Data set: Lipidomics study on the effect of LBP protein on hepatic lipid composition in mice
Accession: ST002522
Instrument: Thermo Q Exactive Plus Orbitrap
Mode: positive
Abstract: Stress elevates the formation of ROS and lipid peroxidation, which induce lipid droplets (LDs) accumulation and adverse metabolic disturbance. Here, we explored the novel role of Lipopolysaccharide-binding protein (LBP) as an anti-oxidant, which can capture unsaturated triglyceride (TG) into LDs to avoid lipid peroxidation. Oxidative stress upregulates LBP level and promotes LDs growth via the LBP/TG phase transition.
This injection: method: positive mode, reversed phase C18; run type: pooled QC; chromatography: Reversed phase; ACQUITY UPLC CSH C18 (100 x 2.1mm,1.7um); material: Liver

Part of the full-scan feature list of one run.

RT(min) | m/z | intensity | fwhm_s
6.24 | 860.5475 | 2.8e6 | 10
6.24 | 843.5207 | 6.0e5 | 8
6.24 | 865.5032 | 5.8e5 | 7
6.26 | 854.5430 | 1.1e6 | 10
6.29 | 934.6445 | 1.2e7 | 7
6.29 | 939.5997 | 8.3e6 | 7
6.29 | 961.6558 | 2.3e6 | 7
6.29 | 297.2800 | 1.3e6 | 8
6.29 | 656.5132 | 9.1e5 | 12
6.31 | 955.5739 | 3.9e6 | 7
6.31 | 886.5629 | 1.0e6 | 7
6.31 | 976.6693 | 5.7e5 | 8
6.33 | 661.4687 | 7.7e5 | 15
6.33 | 772.5523 | 4.6e5 | 9
6.35 | 484.4747 | 1.9e6 | 11
6.35 | 604.4639 | 7.1e5 | 8
6.37 | 876.8046 | 9.4e6 | 5
6.37 | 874.7898 | 6.6e6 | 5
6.37 | 848.7740 | 2.2e6 | 8
6.37 | 872.7744 | 2.0e6 | 5
6.37 | 850.7887 | 1.9e6 | 5
6.37 | 337.2751 | 1.7e6 | 7
6.37 | 841.5031 | 1.6e6 | 8
6.37 | 898.7891 | 1.2e6 | 5
6.37 | 819.5212 | 1.1e6 | 7
6.37 | 846.7588 | 8.6e5 | 7
6.37 | 922.7893 | 7.2e5 | 5
6.37 | 896.7741 | 6.6e5 | 5
6.37 | 863.4851 | 6.4e5 | 8
6.37 | 824.7739 | 6.0e5 | 8
6.37 | 924.8041 | 5.7e5 | 5
6.37 | 870.7583 | 4.8e5 | 5
6.40 | 836.5477 | 4.9e6 | 7
6.42 | 810.5682 | 9.3e5 | 8
6.44 | 642.4401 | 1.6e6 | 7
6.44 | 670.4737 | 6.2e5 | 7
6.44 | 669.4508 | 4.2e5 | 7
6.49 | 822.5683 | 7.5e5 | 8
6.53 | 606.4797 | 1.5e6 | 7
6.56 | 484.4749 | 1.4e6 | 8
6.56 | 783.5972 | 6.2e5 | 7
6.58 | 340.3591 | 4.2e5 | 8
6.60 | 881.7603 | 1.4e6 | 84
6.60 | 879.7453 | 1.2e6 | 32
6.63 | 876.8049 | 1.1e7 | 6
6.63 | 874.7902 | 7.2e6 | 6
6.63 | 902.8210 | 3.5e6 | 7
6.63 | 872.7749 | 2.4e6 | 6
6.63 | 848.7744 | 2.4e6 | 6
6.63 | 900.8054 | 2.2e6 | 6
6.63 | 850.7892 | 2.1e6 | 6
6.63 | 898.7894 | 1.5e6 | 6
6.63 | 846.7590 | 9.5e5 | 6
6.63 | 922.7900 | 9.3e5 | 6
6.63 | 924.8045 | 7.7e5 | 6
6.63 | 896.7747 | 7.1e5 | 6
6.63 | 926.8202 | 6.0e5 | 7
6.63 | 824.7746 | 5.9e5 | 7
6.63 | 870.7594 | 5.2e5 | 6
6.63 | 928.8358 | 5.1e5 | 7
6.63 | 930.8519 | 5.0e5 | 11
6.63 | 877.7335 | 4.7e5 | 32
6.63 | 897.7336 | 4.3e5 | 84
6.63 | 907.7761 | 4.2e5 | 30
6.63 | 895.7187 | 4.2e5 | 81
6.67 | 812.5479 | 8.4e5 | 7
6.69 | 886.5640 | 1.5e6 | 7
6.69 | 822.5693 | 7.8e5 | 11
6.69 | 862.5642 | 6.4e5 | 7
6.69 | 385.2755 | 5.7e5 | 7
6.69 | 891.5193 | 5.2e5 | 6
6.72 | 856.5173 | 5.5e5 | 10
6.79 | 800.5269 | 5.0e5 | 10
6.79 | 798.5684 | 4.9e5 | 14
6.83 | 852.5585 | 1.4e6 | 8
6.83 | 576.4685 | 1.2e6 | 7
6.83 | 612.1651 | 1.0e6 | 7
6.83 | 788.5482 | 9.8e5 | 7
6.83 | 337.2751 | 9.1e5 | 7
6.86 | 792.5794 | 6.9e5 | 7
6.86 | 874.5476 | 6.7e5 | 8
6.86 | 776.5827 | 4.2e5 | 11
6.88 | 826.5997 | 6.5e5 | 10
6.88 | 774.5686 | 5.8e5 | 17
6.90 | 621.4314 | 4.2e5 | 8
6.93 | 778.5423 | 1.4e6 | 10
6.95 | 862.5639 | 4.3e5 | 7
7.00 | 620.4955 | 1.3e6 | 7
7.00 | 852.6156 | 4.9e5 | 11
7.00 | 536.5066 | 4.2e5 | 29
7.02 | 752.5267 | 1.0e6 | 8
7.02 | 832.5170 | 5.8e5 | 11
7.04 | 810.5683 | 4.3e5 | 7
7.06 | 776.2364 | 3.5e6 | 5
7.06 | 803.2475 | 5.4e5 | 7
7.09 | 670.4715 | 1.9e6 | 7
7.09 | 698.5052 | 8.0e5 | 7
7.09 | 740.5508 | 7.0e5 | 7
7.09 | 697.4821 | 4.5e5 | 7
7.11 | 876.8047 | 6.0e6 | 7
7.11 | 850.7888 | 1.1e6 | 7
7.11 | 776.5264 | 8.2e5 | 7
7.11 | 898.7893 | 8.1e5 | 6
7.11 | 623.5071 | 4.8e5 | 7
7.13 | 556.5325 | 9.9e5 | 7
7.13 | 814.5634 | 9.8e5 | 8
7.13 | 874.5486 | 8.5e5 | 8
7.13 | 597.4912 | 6.0e5 | 6
7.13 | 337.2751 | 4.7e5 | 8
7.16 | 778.5421 | 7.4e6 | 8
7.16 | 818.5949 | 8.0e5 | 14
7.18 | 802.5422 | 2.8e6 | 11
7.18 | 800.5244 | 6.8e5 | 8
7.20 | 828.5581 | 6.8e6 | 11
7.20 | 850.5425 | 7.5e5 | 18
7.25 | 838.5633 | 6.8e6 | 7
7.25 | 339.2908 | 2.6e6 | 7
7.25 | 843.5187 | 2.6e6 | 7
7.25 | 385.2753 | 2.0e6 | 7
7.25 | 821.5363 | 1.7e6 | 7
7.25 | 865.5009 | 9.5e5 | 7
7.25 | 798.5688 | 8.4e5 | 10
7.25 | 810.5682 | 6.4e5 | 8
7.27 | 866.5940 | 4.4e5 | 11
7.29 | 876.5642 | 4.5e5 | 10
7.32 | 878.5735 | 7.7e6 | 7
7.32 | 900.5596 | 1.1e6 | 8
7.32 | 864.5789 | 5.0e5 | 7
7.34 | 608.4684 | 1.7e6 | 8
7.34 | 842.5942 | 5.3e5 | 8
7.38 | 728.5263 | 1.5e6 | 8
7.38 | 831.5616 | 6.5e5 | 7
7.41 | 806.5602 | 8.5e6 | 10
7.43 | 429.3746 | 3.2e6 | 7
7.43 | 483.3832 | 1.4e6 | 7
7.43 | 469.3675 | 1.1e6 | 7
7.43 | 882.5741 | 5.3e5 | 10
7.48 | 556.5325 | 2.7e6 | 7
7.48 | 736.4951 | 1.9e6 | 7
7.50 | 435.3276 | 4.4e5 | 5
7.52 | 800.5232 | 2.8e6 | 8
7.52 | 786.5104 | 1.7e6 | 8
7.52 | 772.5535 | 9.5e5 | 13
7.52 | 868.5114 | 4.3e5 | 7
7.54 | 814.5634 | 2.0e6 | 7
7.54 | 819.5183 | 9.8e5 | 8
7.54 | 361.2751 | 8.1e5 | 7
7.54 | 797.5370 | 6.7e5 | 8
7.57 | 366.3745 | 3.5e6 | 7
7.57 | 675.5472 | 3.1e6 | 7
7.57 | 793.5019 | 6.2e5 | 7
7.57 | 611.3679 | 4.6e5 | 5
7.57 | 697.5291 | 4.2e5 | 7
7.59 | 462.1485 | 6.7e6 | 7
7.59 | 802.5394 | 5.0e6 | 8
7.59 | 445.1219 | 2.8e6 | 7
7.59 | 788.5486 | 2.0e6 | 7
7.59 | 340.3587 | 2.0e6 | 7
7.59 | 599.5064 | 1.2e6 | 8
7.59 | 818.5136 | 6.3e5 | 5
7.59 | 798.5698 | 5.7e5 | 24
7.59 | 870.5259 | 4.3e5 | 9
7.59 | 822.5673 | 4.2e5 | 13
7.61 | 900.5631 | 1.0e7 | 8
7.61 | 623.5066 | 5.6e6 | 5
7.61 | 883.5370 | 2.9e6 | 8
7.61 | 905.5191 | 2.8e6 | 7
7.61 | 590.4841 | 2.5e6 | 7
7.61 | 830.5604 | 1.8e6 | 7
7.61 | 927.5008 | 6.8e5 | 7
7.61 | 921.4848 | 4.5e5 | 7
7.63 | 876.5550 | 1.2e7 | 7
7.63 | 766.5416 | 2.5e6 | 7
7.63 | 836.5257 | 1.9e6 | 5
7.63 | 892.5285 | 1.4e6 | 7
7.63 | 213.6398 | 1.4e6 | 7
7.63 | 944.5442 | 8.4e5 | 7
7.63 | 213.6463 | 7.8e5 | 7
7.63 | 678.5099 | 7.5e5 | 5
7.63 | 213.8907 | 7.3e5 | 7
7.63 | 670.2451 | 7.1e5 | 5
7.63 | 712.4930 | 6.0e5 | 11
7.63 | 842.5946 | 4.8e5 | 11
7.63 | 213.8971 | 4.3e5 | 7
7.66 | 201.1361 | 2.8e6 | 5
7.66 | 842.5136 | 2.3e6 | 7
7.66 | 894.5279 | 1.9e6 | 7
7.66 | 201.3868 | 1.4e6 | 5
7.66 | 201.1420 | 1.2e6 | 8
7.66 | 1658.1209 | 8.4e5 | 5
7.66 | 1608.1056 | 8.2e5 | 5
7.66 | 851.5472 | 7.9e5 | 9
7.66 | 827.0400 | 7.7e5 | 7
7.66 | 201.3928 | 6.2e5 | 8
7.66 | 848.5920 | 5.2e5 | 8
7.66 | 760.5872 | 5.0e5 | 9
7.66 | 888.5100 | 4.6e5 | 7
7.66 | 421.7558 | 4.3e5 | 8
7.68 | 1226.8130 | 7.7e5 | 5
7.70 | 337.2749 | 2.4e6 | 7
7.70 | 850.5987 | 4.8e5 | 8
7.70 | 1155.7609 | 4.7e5 | 5
7.72 | 790.5630 | 5.5e6 | 7
7.72 | 339.2907 | 2.9e6 | 7
7.72 | 773.5360 | 2.2e6 | 7
7.72 | 763.5135 | 2.0e6 | 8
7.72 | 670.4716 | 2.0e6 | 7
7.72 | 880.5892 | 1.7e6 | 7
7.72 | 795.5187 | 1.6e6 | 7
7.72 | 926.5796 | 1.3e6 | 8
7.72 | 649.5233 | 6.2e5 | 7
7.72 | 784.4915 | 4.3e5 | 7
7.74 | 701.5629 | 9.2e6 | 7
7.74 | 824.5849 | 5.3e5 | 7
7.76 | 782.5643 | 4.9e6 | 8
7.76 | 830.4996 | 4.3e6 | 16
7.76 | 723.5444 | 1.2e6 | 7
7.76 | 852.4804 | 1.1e6 | 9
7.76 | 634.5113 | 7.1e5 | 5
7.76 | 846.4652 | 6.2e5 | 9
7.76 | 1616.0227 | 5.6e5 | 5
7.76 | 202.1256 | 4.4e5 | 8
7.79 | 704.5262 | 6.6e6 | 8
7.79 | 726.5084 | 5.6e5 | 8
7.81 | 776.5833 | 8.2e5 | 13
7.81 | 728.5257 | 5.9e5 | 24
7.83 | 776.5240 | 5.3e6 | 5
7.83 | 736.4952 | 2.5e6 | 8
7.83 | 549.4901 | 9.6e5 | 5
7.85 | 834.5314 | 3.5e6 | 9
7.85 | 868.5288 | 1.3e6 | 10
7.85 | 383.3322 | 1.2e6 | 26
7.85 | 712.4933 | 7.3e5 | 10
7.85 | 920.5454 | 6.6e5 | 5
7.88 | 790.5375 | 9.8e5 | 5
7.88 | 738.5463 | 9.7e5 | 5
7.88 | 705.5591 | 4.3e5 | 8
7.90 | 881.5181 | 1.2e7 | 7
7.90 | 207.6396 | 7.0e6 | 8
7.90 | 768.5562 | 5.1e6 | 7
7.90 | 738.5109 | 4.1e6 | 7
7.90 | 207.8903 | 3.8e6 | 8
7.90 | 1660.1355 | 3.3e6 | 7
7.90 | 1735.0928 | 2.2e6 | 5
7.90 | 1718.0666 | 2.2e6 | 5
7.90 | 1689.1045 | 2.2e6 | 7
7.90 | 313.2748 | 1.8e6 | 10
7.90 | 897.4886 | 1.4e6 | 7
7.90 | 889.6349 | 1.4e6 | 8
7.90 | 874.6134 | 1.3e6 | 8
7.90 | 903.4994 | 1.1e6 | 8
7.90 | 1740.0450 | 1.1e6 | 5
7.90 | 686.1853 | 1.0e6 | 7
7.90 | 438.5049 | 9.6e5 | 7
7.90 | 830.1323 | 8.1e5 | 9
7.90 | 853.8093 | 7.9e5 | 19
7.90 | 687.1850 | 7.6e5 | 5
7.90 | 800.5821 | 7.0e5 | 4
7.90 | 688.1840 | 6.0e5 | 8
7.90 | 685.2077 | 5.0e5 | 73
7.92 | 701.5625 | 5.2e6 | 7
7.92 | 207.6459 | 5.0e6 | 8
7.92 | 538.5217 | 4.7e6 | 8
7.92 | 207.8967 | 2.7e6 | 8
7.92 | 850.6031 | 1.2e6 | 7
7.92 | 219.1370 | 1.2e6 | 5
7.92 | 842.5938 | 8.2e5 | 12
7.92 | 219.1437 | 7.8e5 | 7
7.92 | 822.5663 | 6.7e5 | 5
7.92 | 617.5167 | 6.7e5 | 7
7.92 | 906.5996 | 6.4e5 | 17
7.92 | 1742.0507 | 5.8e5 | 5
7.92 | 219.3941 | 5.2e5 | 4
7.92 | 219.3882 | 5.0e5 | 5
7.92 | 880.8364 | 5.0e5 | 23
7.94 | 812.5255 | 1.1e7 | 6
7.94 | 1621.0396 | 2.0e6 | 5
7.94 | 531.4099 | 1.4e6 | 6
7.94 | 1639.0855 | 6.0e5 | 9
7.96 | 784.4904 | 4.0e6 | 5
7.96 | 1610.1202 | 2.6e6 | 6
7.96 | 1592.0761 | 1.4e6 | 5
7.96 | 826.5999 | 1.2e6 | 14
7.98 | 774.5689 | 3.4e6 | 6
7.98 | 1560.1058 | 2.7e6 | 6
7.98 | 1542.0603 | 2.1e6 | 5
7.98 | 818.5135 | 1.5e6 | 8
7.98 | 781.4760 | 1.3e6 | 8
7.98 | 245.2274 | 4.3e5 | 9
8.00 | 742.5412 | 4.5e6 | 6
8.00 | 840.5776 | 2.6e6 | 6
8.00 | 339.2905 | 2.0e6 | 8
8.00 | 1647.0549 | 1.7e6 | 5
8.00 | 269.2123 | 9.3e5 | 458
8.00 | 1665.1010 | 9.1e5 | 7
8.00 | 1585.1082 | 8.3e5 | 12
8.00 | 824.5904 | 7.2e5 | 17
8.00 | 387.2906 | 7.2e5 | 5
8.00 | 854.6295 | 7.1e5 | 8
8.00 | 201.3923 | 4.9e5 | 6
8.00 | 363.2906 | 4.4e5 | 10
8.02 | 907.5342 | 7.1e6 | 7
8.02 | 826.5395 | 4.3e6 | 7
8.02 | 201.1358 | 1.5e6 | 7
8.02 | 930.6120 | 1.3e6 | 6
8.02 | 923.5007 | 1.2e6 | 5
8.02 | 201.1417 | 1.2e6 | 6
8.02 | 1510.0894 | 8.4e5 | 6
8.02 | 816.5797 | 7.7e5 | 5
8.02 | 929.5172 | 7.0e5 | 6
8.02 | 201.3867 | 6.9e5 | 6
8.05 | 752.5238 | 6.8e6 | 7
8.05 | 594.4889 | 9.1e5 | 6
8.05 | 798.5662 | 7.3e5 | 10
8.05 | 1615.0837 | 6.8e5 | 6
8.05 | 1669.0545 | 6.4e5 | 8
8.05 | 848.5911 | 5.4e5 | 6
8.05 | 524.3737 | 4.5e5 | 19
8.07 | 429.3745 | 1.4e6 | 19
8.08 | 810.5791 | 6.2e6 | 6
8.08 | 857.5190 | 6.0e6 | 6
8.08 | 650.4427 | 1.6e6 | 6
8.08 | 1619.0395 | 9.4e5 | 5
8.08 | 879.5014 | 7.4e5 | 5
8.08 | 928.5930 | 4.9e5 | 7
8.11 | 881.5927 | 1.2e6 | 7
8.11 | 802.5992 | 5.4e5 | 13
8.11 | 337.2747 | 4.5e5 | 9
8.11 | 537.1689 | 4.4e5 | 10
8.13 | 850.2545 | 4.1e6 | 6
8.13 | 814.5393 | 3.8e6 | 6
8.13 | 549.4901 | 9.7e5 | 6
8.15 | 794.5138 | 2.6e6 | 5
8.15 | 846.5284 | 1.6e6 | 12
8.17 | 601.5221 | 1.0e7 | 6
8.17 | 1512.1056 | 1.0e7 | 5
8.17 | 810.5304 | 6.6e6 | 9
8.17 | 712.4959 | 1.8e6 | 4
8.17 | 767.5473 | 1.2e6 | 10
8.17 | 1549.1064 | 1.0e6 | 5
8.17 | 883.5333 | 9.5e5 | 10
8.17 | 800.5876 | 8.3e5 | 10
8.17 | 850.6089 | 7.2e5 | 9
8.17 | 1534.0882 | 6.4e5 | 11
8.19 | 861.5527 | 5.0e6 | 7
8.19 | 1584.1002 | 1.5e6 | 7
8.19 | 1617.0949 | 1.3e6 | 5
8.19 | 804.0481 | 1.3e6 | 7
8.21 | 201.6397 | 1.2e7 | 6
8.21 | 201.6457 | 7.6e6 | 6
8.21 | 201.8904 | 5.9e6 | 6
8.21 | 876.8038 | 5.9e6 | 5
8.21 | 844.5272 | 2.6e6 | 10
8.21 | 1635.1229 | 1.4e6 | 5
8.21 | 1206.8293 | 1.2e6 | 7
8.21 | 829.0572 | 8.7e5 | 9
8.21 | 267.1967 | 7.0e5 | 517
8.21 | 817.5586 | 6.3e5 | 11
8.23 | 201.8965 | 3.7e6 | 6
8.23 | 1594.0892 | 2.8e6 | 6
8.23 | 896.5426 | 1.3e6 | 7
8.23 | 711.5437 | 8.5e5 | 9
8.25 | 1536.1048 | 5.5e6 | 7
8.25 | 1560.1054 | 4.9e6 | 6
8.25 | 754.5417 | 3.6e6 | 9
8.25 | 721.5887 | 2.6e6 | 7
8.25 | 301.5442 | 2.5e6 | 11
8.25 | 1568.0755 | 1.7e6 | 7
8.25 | 688.4951 | 1.6e6 | 11
8.25 | 766.5417 | 1.3e6 | 9
8.25 | 1598.1158 | 1.1e6 | 6
8.25 | 281.2488 | 8.6e5 | 520
8.25 | 805.0554 | 5.8e5 | 9
8.27 | 832.5874 | 1.2e7 | 7
8.27 | 1544.0738 | 2.3e6 | 11
8.27 | 1558.0841 | 7.5e5 | 7
8.27 | 824.5914 | 7.1e5 | 6
8.29 | 385.3480 | 4.5e6 | 5
8.29 | 1518.0570 | 2.5e6 | 5
8.29 | 818.5145 | 1.9e6 | 6
8.29 | 1494.0560 | 1.4e6 | 5
8.29 | 870.5267 | 1.1e6 | 6
8.31 | 760.4892 | 5.3e6 | 6
8.31 | 842.5941 | 2.1e6 | 5
8.31 | 886.5553 | 1.2e6 | 5
8.34 | 907.5347 | 7.2e5 | 7
8.34 | 611.1883 | 6.0e5 | 16
8.36 | 876.8042 | 1.2e7 | 3
8.36 | 874.7889 | 6.7e6 | 3
8.36 | 902.8198 | 3.8e6 | 3
8.36 | 848.7732 | 2.4e6 | 6
8.36 | 698.5027 | 2.2e6 | 5
8.36 | 904.8333 | 1.9e6 | 3
8.36 | 852.8039 | 1.6e6 | 7
8.36 | 604.4999 | 5.4e5 | 5
8.36 | 355.2854 | 4.7e5 | 22
8.36 | 850.6029 | 4.5e5 | 14
8.37 | 575.5057 | 1.2e7 | 6
8.37 | 861.5520 | 5.9e6 | 6
8.37 | 810.5795 | 5.5e6 | 6
